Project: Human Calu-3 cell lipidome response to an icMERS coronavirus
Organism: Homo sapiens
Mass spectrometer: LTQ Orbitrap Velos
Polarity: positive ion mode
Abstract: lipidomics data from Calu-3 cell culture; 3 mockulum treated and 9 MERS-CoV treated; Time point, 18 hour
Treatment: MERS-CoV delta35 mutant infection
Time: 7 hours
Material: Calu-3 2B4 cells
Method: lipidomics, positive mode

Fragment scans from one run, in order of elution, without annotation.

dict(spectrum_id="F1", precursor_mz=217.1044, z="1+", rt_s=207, ions=[(95.992,4),(111.051,5),(119.036,4),(129.021,8),(141.862,7),(155.000,64),(157.124,6),(173.042,51),(175.154,21),(185.172,8),(188.150,6),(189.113,5),(199.013,100),(200.168,12)])

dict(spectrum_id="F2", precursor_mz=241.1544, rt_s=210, ions=[(91.092,8),(123.044,6),(133.103,6),(135.050,19),(153.089,6),(181.048,13),(183.143,12),(195.140,18),(196.125,28),(199.041,6),(205.197,25),(209.039,12),(223.199,100),(224.222,10)])

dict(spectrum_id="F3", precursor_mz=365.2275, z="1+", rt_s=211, ions=[(128.941,21),(136.174,19),(162.050,37),(185.043,62),(191.040,38),(194.023,42),(203.052,100),(204.122,18),(213.022,68),(226.045,93),(244.275,18),(284.872,53),(322.671,20)])

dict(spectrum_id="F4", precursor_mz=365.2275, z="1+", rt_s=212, ions=[(185.048,25),(194.074,11),(203.148,33),(211.231,12),(226.177,42),(243.285,14),(291.306,20),(293.345,10),(319.355,11),(321.101,9),(333.118,11),(337.267,14),(347.252,100),(348.227,50)])

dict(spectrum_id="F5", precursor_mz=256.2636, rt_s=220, ions=[(101.897,11),(138.985,13),(140.148,25),(141.130,12),(174.122,17),(195.147,34),(196.133,100),(197.103,18),(220.215,28),(221.035,18),(224.111,21),(228.163,8),(238.155,99),(239.149,44)])

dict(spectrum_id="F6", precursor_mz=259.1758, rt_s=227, ions=[(59.029,100),(140.119,4),(146.105,4),(185.143,3),(186.131,4),(200.074,5),(201.169,26),(213.183,4),(214.126,5),(217.101,4),(227.112,34),(231.215,7),(241.100,32),(242.150,13)])

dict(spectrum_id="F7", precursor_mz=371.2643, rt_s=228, ions=[(88.981,10),(132.962,26),(171.093,100),(177.024,23),(221.122,6),(259.238,4),(265.126,7),(283.173,9),(327.201,8),(353.165,11)])

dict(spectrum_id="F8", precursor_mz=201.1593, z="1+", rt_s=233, ions=[(58.087,10),(74.013,100),(101.967,14),(112.071,4),(123.058,15),(138.053,74),(145.031,6),(153.044,5),(156.071,44),(168.092,28),(171.029,37),(173.108,13),(183.054,22),(184.118,17)])

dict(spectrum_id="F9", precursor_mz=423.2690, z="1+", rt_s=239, ions=[(153.010,14),(210.139,13),(283.170,11),(292.091,12),(329.300,17),(337.976,18),(347.247,32),(349.291,15),(363.383,13),(365.290,45),(379.407,21),(405.291,100),(406.367,31),(415.411,22)])

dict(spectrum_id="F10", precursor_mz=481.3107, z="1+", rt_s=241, ions=[(123.002,18),(157.025,36),(210.050,20),(215.096,23),(295.258,14),(369.153,80),(387.161,65),(396.131,27),(397.207,45),(405.309,45),(423.268,38),(463.193,80),(464.261,35),(472.975,100)])

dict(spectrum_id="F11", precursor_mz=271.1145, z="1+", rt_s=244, ions=[(74.007,37),(113.087,12),(122.993,14),(136.968,17),(138.013,11),(138.975,47),(156.077,78),(171.109,9),(181.076,25),(183.032,17),(197.047,100),(225.108,47),(253.148,55),(254.226,48)])

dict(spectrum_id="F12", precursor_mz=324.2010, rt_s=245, ions=[(116.867,41),(140.144,95),(155.999,47),(192.229,47),(237.285,45),(289.180,89),(306.171,43),(306.201,78),(306.237,43),(306.250,42),(307.190,100)])

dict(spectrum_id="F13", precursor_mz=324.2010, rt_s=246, ions=[(193.013,17),(222.153,9),(237.113,10),(240.106,12),(264.116,8),(265.148,7),(267.204,19),(279.209,8),(288.128,10),(289.172,27),(292.127,10),(305.176,8),(306.181,100),(307.146,57)])

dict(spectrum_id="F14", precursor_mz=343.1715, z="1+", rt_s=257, ions=[(122.962,16),(137.006,11),(181.019,21),(183.009,7),(195.054,21),(197.068,10),(211.034,20),(237.122,5),(243.080,4),(255.073,100),(269.098,30),(283.302,6),(325.241,19),(326.314,8)])

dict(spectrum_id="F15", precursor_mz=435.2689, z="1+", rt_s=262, ions=[(295.159,45),(296.111,10),(321.029,12),(322.928,29),(329.322,21),(350.244,13),(351.396,12),(375.215,12),(377.031,33),(391.248,9),(392.194,8),(417.253,100),(418.255,52),(423.705,9)])

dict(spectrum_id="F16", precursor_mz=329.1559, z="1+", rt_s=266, ions=[(122.944,12),(136.962,25),(138.964,9),(181.025,20),(182.998,25),(195.033,23),(197.024,58),(211.052,6),(239.025,5),(250.938,5),(252.951,7),(255.096,100),(269.151,15),(311.173,10)])

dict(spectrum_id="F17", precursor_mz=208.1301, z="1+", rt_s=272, ions=[(90.000,34),(122.089,6),(138.003,11),(146.184,9),(148.124,25),(149.186,21),(150.031,24),(162.035,7),(166.124,11),(172.059,11),(176.102,18),(180.200,87),(190.154,100),(191.074,34)])

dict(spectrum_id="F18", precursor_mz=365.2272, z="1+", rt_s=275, ions=[(139.068,15),(174.136,93),(193.059,15),(251.199,21),(263.293,13),(265.210,18),(277.217,26),(305.182,26),(307.165,77),(319.298,25),(329.276,15),(346.353,14),(347.240,100),(348.223,49)])

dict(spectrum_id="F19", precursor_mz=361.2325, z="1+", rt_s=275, ions=[(92.057,26),(101.109,26),(128.954,29),(167.836,26),(174.149,41),(271.209,100),(277.988,29),(328.055,25)])

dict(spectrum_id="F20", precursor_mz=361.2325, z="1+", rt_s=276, ions=[(122.956,18),(197.135,19),(255.106,16),(271.280,20),(272.133,24),(278.990,18),(300.959,23),(303.008,24),(318.976,19),(325.358,22),(326.269,25),(329.269,32),(343.137,100),(344.179,31)])

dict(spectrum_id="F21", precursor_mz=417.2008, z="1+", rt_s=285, ions=[(197.199,20),(206.205,20),(213.071,21),(259.291,16),(308.266,17),(311.222,15),(329.268,38),(332.354,40),(343.225,15),(353.371,14),(359.283,22),(382.412,25),(399.336,100),(400.277,41)])

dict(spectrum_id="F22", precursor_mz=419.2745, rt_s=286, ions=[(127.148,45),(263.175,18),(275.189,72),(285.349,20),(293.249,22),(325.326,24),(334.339,67),(335.284,28),(359.169,20),(361.362,36),(363.319,38),(375.171,20),(401.211,100),(402.280,50)])

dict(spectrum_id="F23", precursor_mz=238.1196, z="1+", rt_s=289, ions=[(156.094,100),(180.083,31),(203.155,4),(220.187,12),(221.136,26)])

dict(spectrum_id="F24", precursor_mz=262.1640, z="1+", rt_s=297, ions=[(140.064,15),(141.123,16),(149.091,15),(162.213,11),(178.180,15),(185.134,21),(189.118,18),(203.113,12),(214.173,19),(218.089,14),(227.145,66),(231.128,20),(244.165,100),(245.111,89)])

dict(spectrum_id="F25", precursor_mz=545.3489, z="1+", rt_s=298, ions=[(239.183,19),(295.177,25),(353.253,30),(383.233,19),(413.322,24),(429.312,36),(460.049,30),(485.402,23),(487.351,29),(492.262,25),(501.373,21),(527.206,100),(528.256,95),(536.479,48)])

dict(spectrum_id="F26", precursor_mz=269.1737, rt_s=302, ions=[(105.033,8),(109.101,9),(123.117,11),(128.953,10),(139.076,6),(151.148,6),(163.148,9),(165.164,20),(195.100,7),(205.159,7),(209.154,37),(233.153,12),(251.164,15),(269.171,100)])

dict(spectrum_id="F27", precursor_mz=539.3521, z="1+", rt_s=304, ions=[(122.966,23),(136.987,8),(156.985,13),(180.997,40),(215.066,100),(409.328,9),(427.217,14),(445.310,47),(463.287,87),(479.348,11),(481.392,32),(506.288,8),(521.393,22),(522.279,15)])

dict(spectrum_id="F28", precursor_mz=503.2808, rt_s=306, ions=[(181.083,48),(195.099,84),(197.115,23),(239.125,50),(253.141,100),(297.167,34),(311.183,90),(313.163,14),(355.209,18),(369.225,30),(371.214,32),(429.246,50),(443.297,32),(503.278,82)])

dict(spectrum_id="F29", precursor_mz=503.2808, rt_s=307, ions=[(181.083,18),(195.116,55),(239.123,15),(253.130,72),(255.183,13),(311.173,52),(313.166,11),(365.393,10),(369.251,41),(371.237,48),(383.303,10),(429.262,100),(443.316,29),(485.382,17)])

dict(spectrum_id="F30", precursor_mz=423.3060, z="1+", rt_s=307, ions=[(91.949,13),(128.954,29),(193.083,24),(237.231,14),(255.045,17),(289.144,16),(292.202,40),(333.252,27),(349.194,27),(360.226,55),(365.190,33),(378.238,100),(404.752,13),(405.226,22)])

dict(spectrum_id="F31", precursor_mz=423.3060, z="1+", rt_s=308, ions=[(157.071,7),(213.057,15),(215.126,18),(329.351,15),(337.369,8),(346.724,19),(347.357,100),(349.189,8),(363.411,17),(365.251,62),(378.298,34),(405.328,44),(406.284,7),(414.985,10)])

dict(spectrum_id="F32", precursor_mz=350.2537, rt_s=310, ions=[(121.040,7),(220.120,29),(224.168,12),(247.153,7),(249.259,7),(250.162,7),(251.230,8),(263.238,7),(292.310,97),(308.373,7),(318.364,6),(322.369,20),(332.214,100),(333.243,23)])

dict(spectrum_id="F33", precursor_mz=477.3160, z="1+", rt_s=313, ions=[(211.054,11),(251.120,18),(287.083,13),(292.158,12),(309.200,15),(349.294,10),(378.287,37),(383.164,48),(401.359,21),(403.324,10),(417.272,15),(419.339,42),(459.335,100),(460.379,62)])

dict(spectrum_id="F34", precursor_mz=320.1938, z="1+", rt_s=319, ions=[(97.003,10),(99.043,10),(123.018,10),(127.039,13),(185.066,8),(227.043,13),(237.163,18),(245.092,18),(246.212,14),(264.057,15),(285.039,42),(301.319,10),(302.197,59),(303.181,100)])

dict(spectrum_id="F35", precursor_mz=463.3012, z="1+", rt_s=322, ions=[(157.090,16),(171.183,29),(172.178,20),(369.179,19),(379.131,14),(387.137,44),(400.212,15),(403.283,24),(405.387,56),(407.376,13),(445.428,100),(446.341,82),(454.309,17),(455.026,16)])

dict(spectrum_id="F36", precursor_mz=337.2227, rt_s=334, ions=[(277.245,4),(279.150,7),(292.162,100),(319.210,17),(320.247,14)])

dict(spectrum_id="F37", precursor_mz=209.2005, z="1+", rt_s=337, ions=[(113.045,7),(123.043,36),(133.068,6),(135.037,13),(149.018,45),(151.071,7),(153.088,8),(163.123,13),(165.053,4),(167.077,5),(173.028,10),(181.142,5),(191.048,100),(192.059,10)])

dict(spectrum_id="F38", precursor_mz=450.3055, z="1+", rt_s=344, ions=[(123.059,8),(292.282,12),(369.414,6),(374.262,9),(387.263,6),(390.268,9),(391.375,16),(392.314,100),(393.229,14),(394.213,21),(415.276,8),(432.304,39),(433.317,30),(442.053,12)])

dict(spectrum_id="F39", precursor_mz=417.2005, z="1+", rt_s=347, ions=[(126.094,14),(289.205,10),(332.261,30),(357.152,29),(359.328,32),(372.285,13),(373.094,12),(381.300,16),(382.247,14),(385.408,10),(389.350,10),(399.127,100),(400.267,43),(409.228,32)])

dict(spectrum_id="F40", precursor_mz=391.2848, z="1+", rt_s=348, ions=[(148.969,13),(167.054,3),(279.168,9),(289.221,26),(292.220,100),(307.198,13),(373.312,74),(374.337,4)])

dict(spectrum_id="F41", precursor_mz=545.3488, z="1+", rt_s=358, ions=[(253.125,32),(295.313,67),(353.268,100),(369.383,36),(411.368,37),(425.361,30),(429.315,76),(469.484,33),(471.417,72),(485.347,80),(487.456,47),(510.270,37),(527.365,96),(528.496,40)])

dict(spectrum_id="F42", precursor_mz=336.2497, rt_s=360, ions=[(137.066,4),(219.134,3),(233.136,7),(252.128,22),(262.179,4),(273.296,5),(276.164,7),(278.192,9),(300.208,6),(304.170,6),(308.297,12),(318.204,100),(319.218,22)])

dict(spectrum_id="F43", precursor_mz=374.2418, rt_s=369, ions=[(263.067,10),(289.121,14),(290.110,12),(291.245,50),(292.222,8),(300.072,7),(314.213,5),(319.116,100),(329.210,6),(338.191,8),(339.219,9),(355.236,9),(356.307,63),(357.210,34)])

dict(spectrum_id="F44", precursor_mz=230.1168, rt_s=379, ions=[(151.166,3),(155.937,3),(169.965,6),(174.130,11),(177.129,4),(188.118,9),(193.235,5),(194.244,4),(198.111,3),(202.071,10),(212.176,100),(213.150,78)])

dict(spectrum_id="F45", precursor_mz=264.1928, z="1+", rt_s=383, ions=[(149.060,5),(150.063,3),(165.070,1),(183.080,3),(189.091,1),(190.084,2),(190.098,1),(201.127,1),(203.106,1),(222.976,2),(232.133,2),(246.185,3),(247.170,1),(264.193,100)])

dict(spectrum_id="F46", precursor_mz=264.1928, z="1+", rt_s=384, ions=[(123.056,6),(149.002,24),(150.036,14),(189.227,6),(190.226,7),(204.152,6),(206.171,7),(218.228,6),(229.231,11),(232.111,25),(236.168,9),(245.262,15),(246.163,67),(247.191,100)])

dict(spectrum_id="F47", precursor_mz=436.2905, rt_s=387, ions=[(160.068,8),(335.326,7),(352.231,7),(373.367,42),(375.449,7),(376.373,9),(378.312,46),(379.309,12),(391.362,22),(392.299,12),(401.325,10),(404.365,7),(418.266,100),(419.283,49)])

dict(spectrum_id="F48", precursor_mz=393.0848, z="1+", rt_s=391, ions=[(292.182,40),(293.207,29),(337.028,100),(348.210,3)])

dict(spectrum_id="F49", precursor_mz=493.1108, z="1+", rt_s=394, ions=[(292.223,27),(293.302,32),(294.234,4),(375.277,4),(380.420,3),(392.337,53),(393.327,100),(394.350,22),(433.066,3),(435.486,6),(474.561,9),(475.501,27),(476.504,11)])

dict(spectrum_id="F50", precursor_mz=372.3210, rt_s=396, ions=[(255.143,3),(270.120,5),(288.129,100),(289.141,17),(296.328,4),(298.236,4),(312.213,8),(327.251,8),(334.246,8),(354.193,37),(355.152,29)])

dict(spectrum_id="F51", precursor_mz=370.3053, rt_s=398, ions=[(122.105,4),(128.954,8),(132.102,13),(181.185,4),(250.118,7),(250.870,4),(286.095,61),(310.205,12),(316.229,7),(332.218,7),(334.235,100),(340.002,14),(352.140,12),(370.300,7)])

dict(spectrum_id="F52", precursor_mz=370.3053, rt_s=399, ions=[(195.172,11),(238.218,5),(239.221,5),(268.208,6),(286.145,24),(294.297,16),(309.044,6),(310.316,13),(311.250,6),(314.232,7),(329.128,11),(334.280,53),(352.245,100),(353.310,26)])

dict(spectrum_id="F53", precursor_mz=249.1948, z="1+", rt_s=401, ions=[(122.976,5),(126.962,12),(148.990,12),(151.063,5),(175.069,8),(179.033,5),(187.149,5),(189.131,9),(191.123,8),(203.111,23),(207.067,6),(213.186,9),(221.102,17),(231.106,100)])

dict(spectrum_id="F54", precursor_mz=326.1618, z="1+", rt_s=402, ions=[(219.031,72),(225.172,12),(226.198,6),(243.186,20),(266.265,11),(281.272,10),(290.239,26),(291.274,12),(293.347,5),(294.229,7),(298.351,9),(307.244,17),(308.275,100),(309.276,58)])

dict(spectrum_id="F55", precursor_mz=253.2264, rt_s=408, ions=[(100.105,5),(123.084,4),(137.103,4),(153.100,4),(177.100,4),(193.036,11),(195.048,15),(197.100,8),(207.123,8),(211.156,7),(217.153,24),(225.218,15),(235.143,100),(236.189,13)])

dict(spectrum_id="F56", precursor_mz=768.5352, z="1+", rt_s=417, ions=[(391.761,14),(393.365,100),(398.271,19),(465.531,16),(555.188,12),(683.121,14),(709.492,12),(724.393,16),(725.522,13),(732.317,16),(743.167,12),(750.580,19),(751.621,34),(754.117,11)])

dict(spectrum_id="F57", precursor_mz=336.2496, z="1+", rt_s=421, ions=[(252.070,15),(278.103,3),(300.156,3),(304.250,4),(308.193,4),(318.181,100),(319.155,12)])

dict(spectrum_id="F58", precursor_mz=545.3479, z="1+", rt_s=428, ions=[(170.142,49),(376.259,100),(377.288,29),(387.114,13),(413.409,17),(429.174,25),(471.429,34),(484.850,19),(485.470,59),(487.325,50),(510.276,21),(527.211,70),(528.125,32),(537.317,19)])

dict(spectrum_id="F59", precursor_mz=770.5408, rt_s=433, ions=[(305.978,36),(394.383,58),(395.330,100),(531.343,25),(685.102,71),(686.157,23),(689.083,41),(710.358,24),(711.248,45),(712.253,21),(727.061,28),(740.297,26),(752.349,84),(753.592,99)])

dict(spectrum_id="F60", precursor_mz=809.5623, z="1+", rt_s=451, ions=[(433.332,14),(434.267,100),(603.345,11),(624.548,14),(724.110,11),(725.436,10),(749.497,18),(751.436,11),(766.154,11),(773.522,10),(774.353,15),(783.959,14),(791.592,25),(793.413,18)])

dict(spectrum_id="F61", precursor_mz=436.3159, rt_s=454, ions=[(337.249,4),(351.177,4),(358.221,6),(376.314,52),(377.278,100),(378.312,18),(380.296,3),(418.326,16),(419.326,12)])

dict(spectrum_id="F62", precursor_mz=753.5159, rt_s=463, ions=[(106.082,3),(376.259,49),(377.262,100),(378.266,50),(509.317,3)])

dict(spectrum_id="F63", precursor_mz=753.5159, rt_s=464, ions=[(376.328,61),(377.310,100),(378.302,56)])

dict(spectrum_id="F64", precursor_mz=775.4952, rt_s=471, ions=[(398.241,59),(399.244,100),(400.247,56)])

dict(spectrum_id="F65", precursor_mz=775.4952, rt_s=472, ions=[(398.297,56),(399.288,100),(400.280,58)])

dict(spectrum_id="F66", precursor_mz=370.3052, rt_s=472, ions=[(128.953,5),(332.221,9),(334.235,100)])

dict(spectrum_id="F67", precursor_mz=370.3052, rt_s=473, ions=[(180.120,3),(198.198,4),(282.009,4),(296.256,4),(310.179,5),(324.337,4),(328.144,3),(332.214,5),(334.282,100),(335.304,7),(352.346,33),(353.322,11)])

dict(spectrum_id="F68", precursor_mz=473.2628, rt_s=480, ions=[(211.065,17),(341.307,16),(347.277,16),(371.359,22),(376.200,31),(388.064,25),(399.312,24),(413.237,85),(414.490,18),(415.312,54),(417.227,18),(428.412,26),(455.326,100),(456.239,80)])

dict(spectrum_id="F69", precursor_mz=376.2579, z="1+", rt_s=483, ions=[(209.092,13),(292.194,8),(293.196,100),(302.214,46),(358.281,66)])

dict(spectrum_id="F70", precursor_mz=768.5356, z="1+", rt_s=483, ions=[(376.351,86),(393.333,100),(402.002,6),(414.355,8),(422.368,5),(431.909,6),(463.268,5),(501.186,12),(547.247,7),(653.928,6),(708.032,13),(720.019,10),(750.378,10),(751.557,98)])

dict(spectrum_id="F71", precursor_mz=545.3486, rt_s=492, ions=[(170.167,42),(277.187,3),(376.355,100),(377.447,14),(460.219,10),(461.085,6),(463.525,4),(485.325,20),(499.279,4),(501.466,5),(509.439,8),(527.269,19),(528.410,19),(533.477,7)])

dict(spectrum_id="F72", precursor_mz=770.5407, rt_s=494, ions=[(376.261,28),(394.262,41),(395.314,56),(398.358,35),(487.371,25),(532.334,26),(641.214,26),(673.346,27),(685.395,44),(711.477,45),(734.567,33),(738.349,44),(752.116,100),(753.248,66)])

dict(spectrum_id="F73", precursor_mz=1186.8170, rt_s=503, ions=[(814.214,32),(859.237,65),(929.564,20),(1045.456,85),(1094.568,35),(1101.406,93),(1104.696,100),(1107.564,42),(1143.710,46),(1150.645,82),(1151.667,27),(1158.362,25),(1165.456,18),(1168.788,34)])

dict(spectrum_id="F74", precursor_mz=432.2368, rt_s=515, ions=[(320.794,11),(322.975,6),(372.243,4),(374.272,6),(375.158,17),(376.173,100),(377.026,4),(387.216,15),(397.376,5),(414.268,12),(415.256,55)])

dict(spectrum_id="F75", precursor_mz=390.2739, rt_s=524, ions=[(293.224,34),(302.183,16),(306.293,23),(307.325,44),(308.277,6),(316.248,25),(317.341,6),(330.212,9),(333.312,7),(334.248,9),(354.261,6),(360.366,7),(372.311,100),(373.336,23)])

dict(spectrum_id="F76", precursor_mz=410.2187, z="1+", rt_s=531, ions=[(156.138,1),(254.175,1),(326.163,2),(327.147,1),(336.147,2),(392.210,1),(410.219,100)])

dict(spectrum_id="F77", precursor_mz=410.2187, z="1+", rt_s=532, ions=[(156.078,40),(254.228,51),(280.221,20),(327.291,54),(336.298,40),(337.201,16),(350.244,28),(357.384,28),(375.376,20),(376.407,16),(377.250,15),(391.366,37),(392.286,100),(393.294,65)])

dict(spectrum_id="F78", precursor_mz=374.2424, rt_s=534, ions=[(263.095,5),(290.128,6),(314.079,3),(316.260,9),(318.204,2),(319.099,77),(355.250,7),(356.237,10),(357.163,11),(374.242,100)])

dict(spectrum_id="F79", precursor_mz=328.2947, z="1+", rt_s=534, ions=[(98.984,36),(105.033,56),(149.059,42),(150.063,30),(179.104,87),(180.108,89),(205.086,94),(206.089,100),(226.885,54),(240.165,34),(256.201,17),(310.151,76),(311.158,18),(311.239,34)])

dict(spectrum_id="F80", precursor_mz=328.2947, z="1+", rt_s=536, ions=[(150.054,7),(180.101,6),(205.111,20),(206.027,18),(230.151,6),(240.178,13),(250.996,8),(252.001,9),(252.918,15),(256.189,12),(292.255,13),(293.186,7),(310.184,100),(311.139,69)])

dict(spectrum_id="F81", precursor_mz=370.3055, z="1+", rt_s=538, ions=[(109.939,4),(124.938,4),(186.901,3),(195.038,4),(208.131,8),(220.130,19),(232.864,4),(240.204,4),(278.001,4),(321.704,4),(328.080,6),(334.235,100),(358.182,4),(359.194,3)])

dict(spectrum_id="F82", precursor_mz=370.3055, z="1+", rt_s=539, ions=[(195.116,13),(220.148,10),(238.136,5),(310.215,10),(312.329,19),(317.080,7),(325.319,11),(328.366,5),(329.031,39),(334.259,100),(335.365,15),(352.315,30),(353.200,39),(370.305,6)])

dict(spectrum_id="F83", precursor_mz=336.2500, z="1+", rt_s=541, ions=[(194.122,6),(208.218,11),(224.173,5),(234.085,4),(248.230,4),(252.205,20),(274.248,4),(278.191,7),(290.257,5),(294.207,4),(300.324,6),(308.280,4),(318.293,100),(319.356,36)])

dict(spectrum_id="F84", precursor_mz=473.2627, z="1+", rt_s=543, ions=[(374.163,12),(376.338,14),(397.434,13),(411.231,18),(413.328,19),(415.291,44),(417.449,20),(427.394,12),(428.453,13),(429.371,11),(437.368,13),(454.552,31),(455.539,100),(456.403,75)])

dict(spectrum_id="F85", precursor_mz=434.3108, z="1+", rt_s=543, ions=[(98.984,5),(128.953,8),(147.117,8),(164.921,10),(215.145,5),(223.051,5),(244.997,21),(321.029,8),(350.242,11),(376.259,100),(377.091,12),(379.695,4),(416.284,12),(434.315,37)])

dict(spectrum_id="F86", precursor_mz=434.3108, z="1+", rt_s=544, ions=[(320.968,9),(374.191,11),(375.377,9),(376.313,100),(377.154,11),(378.179,16),(388.359,7),(389.384,11),(390.313,8),(415.429,10),(416.331,96),(417.280,35),(425.477,13),(434.311,26)])

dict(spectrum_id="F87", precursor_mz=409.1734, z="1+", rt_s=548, ions=[(255.274,17),(307.217,13),(327.238,18),(336.224,18),(349.288,37),(351.274,14),(352.395,11),(363.389,16),(381.259,13),(390.297,28),(391.303,100),(392.272,64),(393.478,14),(394.404,73)])

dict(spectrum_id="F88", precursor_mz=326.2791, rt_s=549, ions=[(179.130,11),(205.145,12),(206.198,5),(237.282,5),(239.107,24),(251.025,15),(266.179,6),(267.176,8),(268.194,9),(281.278,5),(291.334,10),(294.212,11),(308.278,100),(309.227,27)])

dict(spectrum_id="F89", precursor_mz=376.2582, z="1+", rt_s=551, ions=[(209.134,2),(264.109,1),(275.204,1),(292.299,1),(293.169,21),(302.139,11),(302.874,1),(319.159,9),(320.097,13),(358.244,12),(359.244,1),(376.261,100)])

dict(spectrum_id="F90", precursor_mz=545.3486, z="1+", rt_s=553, ions=[(390.464,19),(404.338,18),(413.380,34),(432.436,18),(446.255,25),(469.392,36),(471.388,41),(485.373,100),(487.500,24),(488.490,15),(510.306,14),(511.441,36),(527.344,81),(528.441,48)])

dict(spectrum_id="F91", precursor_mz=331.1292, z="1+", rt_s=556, ions=[(82.984,11),(101.042,4),(174.954,60),(181.022,7),(227.114,9),(231.076,35),(253.039,5),(254.813,4),(270.330,6),(271.328,9),(275.055,100),(290.315,4),(313.244,24),(314.328,5)])
